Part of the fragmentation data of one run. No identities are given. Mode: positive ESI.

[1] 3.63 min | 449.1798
[133.063, 16]|[193.121, 5]|[217.122, 5]|[333.092, 8]|[351.217, 8]
[446.250, 7]|[447.195, 6]|[447.234, 22]|[447.274, 10]|[449.177, 100]

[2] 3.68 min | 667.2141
[337.104, 45]|[338.105, 15]|[353.099, 100]|[354.103, 25]|[355.110, 5]
[665.410, 7]

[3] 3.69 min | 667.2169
[337.106, 35]|[337.203, 6]|[338.112, 13]|[353.100, 100]|[354.104, 24]
[355.105, 8]|[665.427, 7]

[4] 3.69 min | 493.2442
[231.112, 17]|[236.122, 12]|[267.122, 16]|[334.219, 16]|[337.095, 17]
[490.205, 14]|[490.249, 17]|[490.275, 17]|[491.296, 72]|[493.241, 100]

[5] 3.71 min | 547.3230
[213.115, 11]|[233.075, 16]|[251.126, 10]|[337.106, 100]|[338.109, 28]
[360.202, 14]|[511.296, 15]|[515.716, 10]|[545.300, 20]|[545.348, 23]

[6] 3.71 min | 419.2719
[123.036, 25]|[227.128, 38]|[228.127, 27]|[229.143, 36]|[261.110, 28]
[293.120, 24]|[343.075, 25]|[399.239, 56]|[403.264, 23]|[417.226, 100]

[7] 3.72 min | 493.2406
[83.044, 4]|[99.038, 5]|[147.116, 4]|[323.185, 4]|[455.284, 4]
[459.094, 5]|[490.336, 4]|[491.259, 9]|[491.300, 7]|[493.241, 100]

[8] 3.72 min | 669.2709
[337.104, 98]|[338.109, 20]|[353.104, 87]|[354.103, 16]|[549.216, 17]
[609.252, 9]|[666.350, 11]|[667.325, 16]|[667.390, 11]|[669.271, 100]

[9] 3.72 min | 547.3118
[227.125, 11]|[233.076, 18]|[245.136, 11]|[249.144, 9]|[337.103, 100]
[338.099, 16]|[373.221, 10]|[387.211, 9]|[545.308, 12]|[545.345, 25]

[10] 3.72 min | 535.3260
[284.133, 17]|[294.180, 14]|[345.238, 17]|[419.243, 28]|[477.284, 20]
[532.296, 21]|[533.278, 65]|[533.303, 69]|[533.349, 52]|[535.323, 100]

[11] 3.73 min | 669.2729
[227.140, 5]|[336.219, 6]|[337.106, 95]|[338.104, 20]|[353.101, 100]
[354.103, 9]|[609.250, 14]|[610.254, 6]|[667.362, 7]|[669.273, 90]

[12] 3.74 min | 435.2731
[175.110, 3]|[185.119, 2]|[217.081, 3]|[245.073, 2]|[303.152, 2]
[348.987, 2]|[433.210, 8]|[433.251, 22]|[433.312, 4]|[435.272, 100]

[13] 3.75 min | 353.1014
[99.084, 6]|[183.095, 4]|[193.118, 4]|[195.099, 9]|[301.103, 4]
[319.100, 5]|[339.683, 4]|[351.180, 11]|[351.214, 26]|[353.100, 100]

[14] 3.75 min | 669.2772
[195.065, 7]|[337.104, 21]|[353.097, 17]|[466.213, 7]|[467.140, 7]
[556.735, 7]|[609.254, 24]|[610.256, 9]|[667.347, 17]|[669.273, 100]

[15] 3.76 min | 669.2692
[337.107, 13]|[425.250, 7]|[433.223, 8]|[489.210, 15]|[549.233, 9]
[609.254, 24]|[610.258, 14]|[666.412, 8]|[667.374, 8]|[669.274, 100]

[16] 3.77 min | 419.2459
[95.079, 5]|[227.125, 5]|[229.141, 8]|[282.177, 5]|[323.195, 5]
[388.213, 7]|[399.239, 13]|[417.223, 10]|[417.259, 15]|[419.241, 100]

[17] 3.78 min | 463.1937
[165.088, 5]|[165.126, 4]|[297.108, 4]|[313.183, 4]|[319.189, 4]
[347.111, 9]|[389.236, 6]|[461.252, 13]|[461.288, 23]|[463.194, 100]

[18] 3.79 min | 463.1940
[272.141, 3]|[280.261, 5]|[329.669, 3]|[363.180, 3]|[445.228, 4]
[445.292, 3]|[460.263, 4]|[460.330, 5]|[461.255, 21]|[463.194, 100]

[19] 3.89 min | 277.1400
[110.064, 6]|[128.076, 7]|[177.157, 5]|[201.142, 7]|[203.142, 6]
[235.137, 10]|[237.153, 6]|[247.207, 6]|[275.050, 5]|[277.142, 100]

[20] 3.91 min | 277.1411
[125.092, 19]|[141.130, 20]|[195.178, 25]|[223.167, 26]|[231.051, 20]
[237.014, 20]|[261.216, 22]|[271.091, 24]|[275.275, 39]|[277.143, 100]

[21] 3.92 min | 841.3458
[179.139, 4]|[187.112, 4]|[643.267, 5]|[721.292, 5]|[723.305, 5]
[781.327, 22]|[782.325, 4]|[837.464, 7]|[839.452, 5]|[841.345, 100]

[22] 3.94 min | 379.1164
[141.085, 4]|[161.132, 5]|[199.113, 5]|[203.116, 5]|[283.188, 4]
[293.073, 5]|[340.158, 5]|[348.106, 5]|[377.230, 17]|[379.115, 100]

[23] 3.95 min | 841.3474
[279.172, 4]|[435.240, 5]|[527.251, 4]|[529.332, 4]|[584.247, 4]
[722.310, 4]|[781.318, 17]|[782.330, 8]|[839.495, 7]|[841.346, 100]

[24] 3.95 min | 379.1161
[115.023, 7]|[145.110, 9]|[183.131, 7]|[221.166, 7]|[250.065, 9]
[334.181, 9]|[356.104, 12]|[377.197, 18]|[377.237, 17]|[379.117, 100]

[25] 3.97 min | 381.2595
[113.093, 10]|[249.137, 10]|[263.083, 13]|[265.144, 14]|[273.850, 10]
[309.220, 10]|[363.222, 12]|[379.116, 42]|[379.241, 14]|[381.265, 100]

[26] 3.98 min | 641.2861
[191.144, 6]|[227.128, 12]|[301.093, 8]|[453.178, 25]|[471.194, 19]
[521.107, 6]|[579.422, 6]|[639.295, 8]|[639.334, 10]|[641.285, 100]

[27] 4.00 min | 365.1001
[145.101, 11]|[211.095, 10]|[235.143, 12]|[243.098, 11]|[253.065, 8]
[275.888, 10]|[341.097, 8]|[363.213, 17]|[363.243, 10]|[365.105, 100]

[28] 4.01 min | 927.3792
[247.154, 5]|[268.259, 5]|[437.199, 4]|[515.279, 4]|[807.338, 4]
[867.364, 26]|[868.345, 6]|[869.366, 4]|[925.456, 6]|[927.379, 100]

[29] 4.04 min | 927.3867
[545.327, 4]|[605.130, 4]|[807.338, 12]|[808.331, 7]|[867.355, 23]
[868.342, 6]|[870.359, 4]|[899.848, 4]|[925.508, 5]|[927.382, 100]

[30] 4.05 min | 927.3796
[121.063, 3]|[515.683, 3]|[747.324, 3]|[807.346, 6]|[811.479, 4]
[867.307, 4]|[867.368, 15]|[868.374, 5]|[925.409, 4]|[927.388, 100]

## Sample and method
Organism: Homo sapiens
Acquired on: maXis
Material: skin
Clinical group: healthy
Dataset: DrugMetabolism
Accession: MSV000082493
